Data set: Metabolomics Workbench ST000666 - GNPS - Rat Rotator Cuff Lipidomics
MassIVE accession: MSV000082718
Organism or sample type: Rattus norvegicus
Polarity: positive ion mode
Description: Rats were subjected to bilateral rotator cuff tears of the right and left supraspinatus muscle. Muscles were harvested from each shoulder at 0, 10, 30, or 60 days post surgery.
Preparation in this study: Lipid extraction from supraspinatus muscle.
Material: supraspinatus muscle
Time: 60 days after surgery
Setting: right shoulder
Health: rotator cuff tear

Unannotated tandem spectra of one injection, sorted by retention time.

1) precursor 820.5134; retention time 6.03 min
peaks <- data.frame(mzs = c(795.5749, 385.2742, 744.5532, 184.0734, 802.5595, 338.3042, 185.0768, 436.2819, 635.5312, 761.5858),
  intensities = c(100, 86, 78, 73, 58, 17, 6, 6, 4, 4))

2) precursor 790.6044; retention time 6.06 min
peaks <- data.frame(mzs = c(649.5168, 732.5524, 745.5569, 184.0733),
  intensities = c(100, 29, 7, 5))

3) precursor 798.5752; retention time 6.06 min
peaks <- data.frame(mzs = c(649.5181, 790.5353, 732.5544, 798.5779, 184.0727),
  intensities = c(100, 31, 16, 15, 6))

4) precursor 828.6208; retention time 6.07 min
peaks <- data.frame(mzs = c(769.4766, 645.4844, 814.5710, 629.5457, 673.5176, 770.5688, 623.5008, 184.0735, 825.9310),
  intensities = c(100, 94, 76, 14, 12, 11, 10, 9, 5))

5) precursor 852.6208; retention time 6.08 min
peaks <- data.frame(mzs = c(828.5508, 645.4835, 769.4722, 623.5011),
  intensities = c(100, 37, 33, 4))

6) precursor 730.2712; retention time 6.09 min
peaks <- data.frame(mzs = c(705.5892, 184.0730),
  intensities = c(100, 70))

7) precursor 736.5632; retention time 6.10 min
peaks <- data.frame(mzs = c(734.5606, 736.5709, 184.0731, 185.0767, 186.0783),
  intensities = c(100, 47, 35, 9, 6))

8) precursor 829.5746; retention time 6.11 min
peaks <- data.frame(mzs = c(184.0733, 770.4825, 646.4871, 806.5698, 645.4851, 769.4781, 624.5067, 478.3253, 496.3421),
  intensities = c(100, 85, 83, 51, 14, 11, 8, 4, 4))

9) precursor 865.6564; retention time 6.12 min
peaks <- data.frame(mzs = c(807.5728, 829.5546, 184.0730, 806.5702, 770.4766, 646.4902),
  intensities = c(100, 15, 11, 9, 4, 4))

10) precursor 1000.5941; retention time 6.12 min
peaks <- data.frame(mzs = c(806.5690, 807.5737, 1000.5991, 184.0728, 865.6255),
  intensities = c(100, 46, 21, 13, 4))

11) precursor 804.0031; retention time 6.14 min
peaks <- data.frame(mzs = c(729.5894, 184.0734),
  intensities = c(100, 33))

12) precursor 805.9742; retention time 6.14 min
peaks <- data.frame(mzs = c(729.5884, 184.0730, 622.4886, 746.4769, 803.5738, 782.5664, 783.5711, 621.4854, 618.5513, 745.4818),
  intensities = c(100, 84, 70, 69, 40, 24, 17, 14, 9, 9))

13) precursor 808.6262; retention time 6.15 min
peaks <- data.frame(mzs = c(184.0736, 185.0763, 186.0778, 806.0225, 805.5529),
  intensities = c(100, 27, 10, 8, 4))

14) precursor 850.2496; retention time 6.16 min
peaks <- data.frame(mzs = c(808.5753, 665.5503, 850.2524),
  intensities = c(100, 17, 4))

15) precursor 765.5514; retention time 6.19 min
peaks <- data.frame(mzs = c(624.5054, 184.0733, 623.5018, 580.5354, 758.5674),
  intensities = c(100, 11, 11, 5, 5))

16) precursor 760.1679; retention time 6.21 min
peaks <- data.frame(mzs = c(184.0731, 185.0760),
  intensities = c(100, 19))

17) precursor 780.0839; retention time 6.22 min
peaks <- data.frame(mzs = c(772.5269, 385.2728, 388.2606, 631.5052, 759.5736, 184.0718),
  intensities = c(100, 47, 19, 15, 10, 5))

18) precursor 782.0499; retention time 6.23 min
peaks <- data.frame(mzs = c(184.0728, 772.5255, 385.2737, 759.5711, 780.5475, 722.4788, 598.4848, 758.5701, 388.2609, 631.5058),
  intensities = c(100, 51, 11, 9, 8, 6, 6, 6, 6, 5))

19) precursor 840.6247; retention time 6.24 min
peaks <- data.frame(mzs = c(832.5845, 782.5677, 184.0729, 840.6169),
  intensities = c(100, 89, 29, 16))

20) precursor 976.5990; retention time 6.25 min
peaks <- data.frame(mzs = c(782.5679, 832.5837, 184.0730, 976.5991, 840.6179),
  intensities = c(100, 17, 11, 7, 6))

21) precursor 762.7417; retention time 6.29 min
peaks <- data.frame(mzs = c(184.0738, 186.0782, 185.0769, 187.0812, 760.1743),
  intensities = c(100, 49, 48, 12, 7))

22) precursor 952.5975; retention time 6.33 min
peaks <- data.frame(mzs = c(758.5679, 184.0740, 808.5810, 952.5980),
  intensities = c(100, 69, 45, 23))

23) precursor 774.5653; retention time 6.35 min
peaks <- data.frame(mzs = c(746.5684, 387.2891, 770.5651, 388.2609, 633.5217, 184.0749, 581.5410, 575.5024, 716.5248, 510.2971),
  intensities = c(100, 66, 63, 31, 27, 20, 6, 6, 4, 4))

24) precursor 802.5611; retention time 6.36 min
peaks <- data.frame(mzs = c(796.5847, 184.0748, 778.5746, 774.5414),
  intensities = c(100, 23, 14, 7))

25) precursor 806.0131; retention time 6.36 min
peaks <- data.frame(mzs = c(796.5802, 184.0750, 747.5745, 778.5747, 802.5763, 774.5444, 746.5681),
  intensities = c(100, 15, 14, 12, 8, 8, 4))

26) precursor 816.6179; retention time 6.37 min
peaks <- data.frame(mzs = c(758.5688, 796.5845, 184.0748, 805.5615, 631.5650, 675.5358, 806.5715, 747.5735, 778.5745),
  intensities = c(100, 26, 24, 10, 9, 8, 7, 6, 4))

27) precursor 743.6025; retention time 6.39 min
peaks <- data.frame(mzs = c(599.5042, 602.5179, 313.2756, 740.5206, 743.6053, 184.0747),
  intensities = c(100, 28, 20, 18, 9, 5))

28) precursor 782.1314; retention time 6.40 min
peaks <- data.frame(mzs = c(760.5770, 184.0752, 185.0789, 759.5710),
  intensities = c(100, 97, 7, 4))

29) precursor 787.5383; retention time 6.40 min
peaks <- data.frame(mzs = c(782.5693, 184.0750, 185.0777, 186.0795, 760.5776, 785.1083),
  intensities = c(100, 92, 28, 19, 12, 5))

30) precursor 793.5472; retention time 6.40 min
peaks <- data.frame(mzs = c(184.0754, 790.5763, 185.0784, 652.5351, 649.5196, 186.0792, 605.5503, 550.3296),
  intensities = c(100, 30, 17, 16, 15, 12, 8, 7))

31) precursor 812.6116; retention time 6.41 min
peaks <- data.frame(mzs = c(793.5840, 753.4821, 184.0750, 629.4885, 627.5322, 792.5815, 652.5336, 185.0778, 186.0793),
  intensities = c(100, 57, 21, 15, 10, 8, 7, 7, 5))

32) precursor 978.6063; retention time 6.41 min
peaks <- data.frame(mzs = c(784.5854, 812.5588, 978.6157, 753.4810, 184.0746, 629.4923, 793.5809),
  intensities = c(100, 60, 28, 18, 12, 5, 4))

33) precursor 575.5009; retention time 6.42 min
peaks <- data.frame(mzs = c(575.5038, 195.0365, 237.0835),
  intensities = c(100, 36, 12))

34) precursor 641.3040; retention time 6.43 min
peaks <- data.frame(mzs = c(575.5008, 195.0356, 641.3035, 237.0822),
  intensities = c(100, 14, 12, 7))

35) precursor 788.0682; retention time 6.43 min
peaks <- data.frame(mzs = c(575.5028, 184.0738, 716.5300, 185.0768, 186.0785),
  intensities = c(100, 42, 30, 14, 10))

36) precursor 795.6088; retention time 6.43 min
peaks <- data.frame(mzs = c(787.5929, 184.0738, 575.5040, 185.0774, 186.0782),
  intensities = c(100, 16, 8, 6, 4))

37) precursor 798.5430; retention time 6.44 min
peaks <- data.frame(mzs = c(787.5931, 184.0739, 795.5834, 185.0767, 575.5018, 654.5482, 606.5535, 186.0780),
  intensities = c(100, 69, 42, 16, 8, 8, 7, 6))

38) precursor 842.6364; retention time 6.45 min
peaks <- data.frame(mzs = c(784.5838, 834.6006, 184.0738, 842.6348),
  intensities = c(100, 27, 22, 18))

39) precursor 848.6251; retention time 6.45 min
peaks <- data.frame(mzs = c(790.5734, 784.5836, 184.0739, 848.6178, 842.6280),
  intensities = c(100, 84, 27, 21, 13))

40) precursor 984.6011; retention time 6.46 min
peaks <- data.frame(mzs = c(790.5737, 784.5868, 184.0736, 848.6207, 984.6093),
  intensities = c(100, 15, 10, 10, 10))

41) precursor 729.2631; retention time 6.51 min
peaks <- data.frame(mzs = c(718.5703, 601.5200, 184.0726, 577.5031),
  intensities = c(100, 30, 30, 4))

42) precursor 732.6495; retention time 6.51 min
peaks <- data.frame(mzs = c(184.0732, 185.0757, 714.5971, 730.2925),
  intensities = c(100, 38, 14, 8))

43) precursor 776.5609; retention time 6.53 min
peaks <- data.frame(mzs = c(772.5836, 184.0737, 776.5579),
  intensities = c(100, 57, 16))

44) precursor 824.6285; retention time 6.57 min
peaks <- data.frame(mzs = c(766.5726, 797.5885, 184.0728),
  intensities = c(100, 45, 32))

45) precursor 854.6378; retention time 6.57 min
peaks <- data.frame(mzs = c(796.5833, 766.5696, 824.6053, 184.0724, 854.6346),
  intensities = c(100, 70, 53, 26, 22))

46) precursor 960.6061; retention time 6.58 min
peaks <- data.frame(mzs = c(766.5714, 796.5815, 184.0723, 960.5975, 854.6331, 824.6070),
  intensities = c(100, 90, 18, 17, 17, 9))

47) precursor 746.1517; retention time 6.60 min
peaks <- data.frame(mzs = c(548.5386, 607.5061, 184.0715, 689.5544, 530.5267, 671.5417, 264.2685, 508.2778, 185.0752, 385.2695),
  intensities = c(100, 76, 70, 62, 39, 13, 12, 12, 12, 8))

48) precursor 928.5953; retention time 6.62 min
peaks <- data.frame(mzs = c(734.5682, 860.6115, 928.5952, 770.5942, 184.0716),
  intensities = c(100, 60, 30, 23, 20))

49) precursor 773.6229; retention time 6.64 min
peaks <- data.frame(mzs = c(184.0730, 762.5915, 185.0763, 186.0779),
  intensities = c(100, 57, 20, 5))

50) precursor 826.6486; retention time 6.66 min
peaks <- data.frame(mzs = c(822.5975, 804.5905, 184.0724, 768.5836, 792.5909),
  intensities = c(100, 32, 18, 7, 6))

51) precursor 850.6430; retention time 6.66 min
peaks <- data.frame(mzs = c(822.5977, 792.5892, 804.5872, 768.5844, 184.0724, 826.5604, 826.6013),
  intensities = c(100, 45, 37, 19, 17, 5, 5))

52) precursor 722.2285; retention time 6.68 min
peaks <- data.frame(mzs = c(583.5061, 279.2677, 484.2805, 361.2744, 502.2935),
  intensities = c(100, 25, 16, 14, 7))

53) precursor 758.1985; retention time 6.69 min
peaks <- data.frame(mzs = c(613.5191, 184.0727, 754.5389, 327.2885),
  intensities = c(100, 71, 68, 9))

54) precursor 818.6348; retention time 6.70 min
peaks <- data.frame(mzs = c(760.5843, 184.0729, 796.6014),
  intensities = c(100, 19, 10))

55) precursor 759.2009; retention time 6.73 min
peaks <- data.frame(mzs = c(387.2903, 361.2735, 184.0728, 390.2773, 364.2605, 609.5233, 292.2999, 266.2840, 750.5458, 279.2688),
  intensities = c(100, 45, 37, 29, 28, 15, 11, 11, 7, 7))

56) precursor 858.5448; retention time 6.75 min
peaks <- data.frame(mzs = c(794.6044, 184.0726, 653.5435),
  intensities = c(100, 18, 7))

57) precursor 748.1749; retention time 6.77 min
peaks <- data.frame(mzs = c(745.6208, 184.0728, 710.5931, 385.2743),
  intensities = c(100, 35, 6, 6))

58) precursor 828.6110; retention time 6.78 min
peaks <- data.frame(mzs = c(780.5898, 184.0724, 828.6125, 639.5344),
  intensities = c(100, 25, 11, 9))

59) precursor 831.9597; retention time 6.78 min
peaks <- data.frame(mzs = c(780.5868, 828.6054, 184.0721, 639.5315, 773.5933),
  intensities = c(100, 37, 14, 8, 4))

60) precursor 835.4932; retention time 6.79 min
peaks <- data.frame(mzs = c(184.0728, 185.0755, 832.9563),
  intensities = c(100, 14, 7))

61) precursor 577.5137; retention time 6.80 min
peaks <- data.frame(mzs = c(520.5092, 264.2683, 577.5179, 282.2802, 502.4951, 538.5167, 252.2683, 490.5028),
  intensities = c(100, 95, 46, 13, 11, 10, 8, 4))

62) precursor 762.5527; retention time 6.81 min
peaks <- data.frame(mzs = c(762.5629, 385.2736, 378.2771, 184.0732, 621.5223, 756.5854, 726.5446, 185.0759, 508.2809, 744.5304),
  intensities = c(100, 35, 17, 13, 9, 7, 6, 3, 2, 1))

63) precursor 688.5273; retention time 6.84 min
peaks <- data.frame(mzs = c(688.5225, 547.4946, 325.2691, 311.2681, 390.2836, 299.2507, 313.2828, 364.2623, 313.2704, 299.2785),
  intensities = c(100, 38, 35, 28, 26, 14, 11, 6, 5, 5))

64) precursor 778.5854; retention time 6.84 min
peaks <- data.frame(mzs = c(776.5604, 387.2903, 637.5546, 390.2770, 635.5391, 388.2933, 389.2966),
  intensities = c(100, 53, 27, 20, 15, 6, 5))

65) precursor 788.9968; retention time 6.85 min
peaks <- data.frame(mzs = c(184.0737, 185.0766, 186.0781, 786.1159, 778.5730, 776.5631, 637.5564),
  intensities = c(100, 44, 19, 12, 7, 7, 5))

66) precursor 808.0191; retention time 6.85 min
peaks <- data.frame(mzs = c(788.6079, 184.0738, 185.0771, 186.0782),
  intensities = c(100, 77, 24, 9))

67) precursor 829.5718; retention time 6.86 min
peaks <- data.frame(mzs = c(812.6080, 184.0739, 185.0769, 811.6066, 186.0783),
  intensities = c(100, 43, 11, 8, 4))

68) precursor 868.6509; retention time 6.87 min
peaks <- data.frame(mzs = c(810.5999, 832.5834, 868.6543, 184.0733, 649.5160, 773.5103),
  intensities = c(100, 31, 16, 13, 6, 5))

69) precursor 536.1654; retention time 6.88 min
peaks <- data.frame(mzs = c(536.1632, 281.0539, 503.1016, 299.0607, 149.0456, 519.1294, 147.0659, 415.0313, 519.1105, 299.0780),
  intensities = c(100, 64, 30, 26, 21, 19, 18, 15, 14, 9))

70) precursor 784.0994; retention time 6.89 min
peaks <- data.frame(mzs = c(774.5991, 184.0744, 738.5449),
  intensities = c(100, 28, 11))

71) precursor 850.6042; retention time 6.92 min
peaks <- data.frame(mzs = c(836.6167, 184.0746),
  intensities = c(100, 51))

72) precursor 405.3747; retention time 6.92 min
peaks <- data.frame(mzs = c(405.3702, 139.0750, 209.1600, 153.0888, 223.1706, 151.1086, 57.0721, 181.1186, 265.2108),
  intensities = c(100, 19, 8, 6, 6, 5, 5, 4, 3))

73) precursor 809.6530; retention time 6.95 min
peaks <- data.frame(mzs = c(796.5939, 184.0727, 655.5549, 627.5323, 750.5108, 626.5154, 654.5490, 604.5367, 653.5436),
  intensities = c(100, 54, 41, 22, 22, 20, 8, 4, 4))

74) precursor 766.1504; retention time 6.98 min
peaks <- data.frame(mzs = c(764.5558, 387.2890, 603.5317, 378.2753, 623.5364),
  intensities = c(100, 57, 55, 23, 17))

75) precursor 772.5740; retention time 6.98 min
peaks <- data.frame(mzs = c(772.5775, 631.5474, 603.5328, 764.5552, 184.0738, 629.5424, 630.5427, 387.2901, 766.5461, 628.5372),
  intensities = c(100, 32, 21, 14, 13, 13, 11, 5, 2, 2))

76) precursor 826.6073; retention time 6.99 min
peaks <- data.frame(mzs = c(826.6118, 790.5386, 627.5334, 768.5503, 649.5162, 184.0732, 747.4913, 341.3072),
  intensities = c(100, 63, 41, 38, 14, 8, 7, 3))

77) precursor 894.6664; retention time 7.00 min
peaks <- data.frame(mzs = c(836.6134, 826.6113, 627.5312, 768.5530, 894.6649, 184.0735, 790.5345),
  intensities = c(100, 96, 48, 34, 17, 14, 10))

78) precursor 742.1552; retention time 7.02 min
peaks <- data.frame(mzs = c(734.5681, 720.5869, 184.0733),
  intensities = c(100, 34, 30))

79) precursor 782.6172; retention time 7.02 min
peaks <- data.frame(mzs = c(184.0734, 734.5688, 627.5327, 720.5872, 641.5507, 739.4570),
  intensities = c(100, 64, 30, 20, 16, 8))

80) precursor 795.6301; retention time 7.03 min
peaks <- data.frame(mzs = c(654.5516, 653.5501, 787.6055, 184.0742),
  intensities = c(100, 13, 9, 8))

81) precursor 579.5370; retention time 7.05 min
peaks <- data.frame(mzs = c(264.2693, 534.5229, 579.5344, 282.2789, 252.2685, 516.5100),
  intensities = c(100, 96, 65, 12, 9, 9))

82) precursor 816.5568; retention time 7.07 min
peaks <- data.frame(mzs = c(806.5695, 665.5493, 758.5701, 184.0734, 675.5308, 748.6135, 653.5452, 773.5060),
  intensities = c(100, 62, 28, 23, 7, 6, 5, 5))

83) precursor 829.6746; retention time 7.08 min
peaks <- data.frame(mzs = c(818.6051, 184.0737, 829.6786),
  intensities = c(100, 28, 14))

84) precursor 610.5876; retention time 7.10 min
peaks <- data.frame(mzs = c(610.5867, 59.0641, 573.4854, 337.2737, 311.2579, 608.5203, 534.5204, 591.4999, 264.2695, 575.4890),
  intensities = c(100, 31, 22, 15, 14, 12, 6, 6, 5, 4))

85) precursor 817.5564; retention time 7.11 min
peaks <- data.frame(mzs = c(800.6112, 184.0733, 759.6317, 800.5314),
  intensities = c(100, 31, 5, 4))

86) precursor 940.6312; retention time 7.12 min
peaks <- data.frame(mzs = c(824.6116, 746.6001, 940.6389, 184.0730, 882.6628),
  intensities = c(100, 39, 11, 11, 4))

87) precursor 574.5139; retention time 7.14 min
peaks <- data.frame(mzs = c(264.2689, 516.5145, 263.2373, 517.4727, 264.2370, 319.2551, 516.5634),
  intensities = c(100, 80, 7, 6, 5, 5, 4))

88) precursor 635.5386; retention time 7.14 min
peaks <- data.frame(mzs = c(635.5385, 574.5085, 307.3001, 573.4874, 591.4954, 264.2673, 516.5108, 289.2901, 135.1182, 617.5192),
  intensities = c(100, 17, 16, 9, 4, 2, 2, 1, 1, 1))

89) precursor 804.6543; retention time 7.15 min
peaks <- data.frame(mzs = c(385.2745, 392.2932, 746.6060, 294.3159, 635.5359, 307.3010, 184.0739),
  intensities = c(100, 41, 25, 19, 13, 10, 6))

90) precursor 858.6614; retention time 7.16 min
peaks <- data.frame(mzs = c(812.6133, 800.6135, 184.0740, 858.6626),
  intensities = c(100, 55, 48, 11))

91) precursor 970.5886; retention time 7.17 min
peaks <- data.frame(mzs = c(800.6133, 776.5564, 970.5835, 812.6151, 858.5992, 385.2732, 858.6633, 184.0734, 392.2919, 195.0355),
  intensities = c(100, 66, 65, 40, 25, 18, 16, 11, 10, 9))

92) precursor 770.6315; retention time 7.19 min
peaks <- data.frame(mzs = c(629.5490, 184.0737, 732.5886),
  intensities = c(100, 16, 9))

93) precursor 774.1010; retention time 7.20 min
peaks <- data.frame(mzs = c(629.5486, 770.5918, 184.0735),
  intensities = c(100, 78, 23))

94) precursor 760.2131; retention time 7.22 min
peaks <- data.frame(mzs = c(184.0730, 337.2740, 599.5007, 658.5399, 617.5132, 634.5395, 641.5146, 339.2899, 623.5009, 361.2733),
  intensities = c(100, 46, 25, 24, 22, 13, 10, 9, 6, 4))

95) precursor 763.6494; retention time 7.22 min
peaks <- data.frame(mzs = c(184.0732, 185.0760, 761.1917, 760.5887, 759.6354),
  intensities = c(100, 31, 11, 6, 4))

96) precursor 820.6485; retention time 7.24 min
peaks <- data.frame(mzs = c(762.5990, 184.0734, 785.6469),
  intensities = c(100, 22, 9))

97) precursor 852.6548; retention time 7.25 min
peaks <- data.frame(mzs = c(763.6038, 821.6252, 794.6052, 184.0732, 762.6017),
  intensities = c(100, 62, 32, 26, 9))

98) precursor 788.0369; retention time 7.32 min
peaks <- data.frame(mzs = c(184.0740, 752.5586, 361.2747, 392.2936, 611.5408, 185.0766, 294.3149, 752.6394, 307.3004, 203.1796),
  intensities = c(100, 89, 76, 47, 22, 14, 10, 5, 5, 4))

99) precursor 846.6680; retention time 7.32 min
peaks <- data.frame(mzs = c(788.6147, 846.6675, 184.0739, 655.5663),
  intensities = c(100, 21, 13, 9))

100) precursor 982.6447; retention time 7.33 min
peaks <- data.frame(mzs = c(788.6148, 982.6436, 864.6456, 184.0734),
  intensities = c(100, 28, 14, 10))
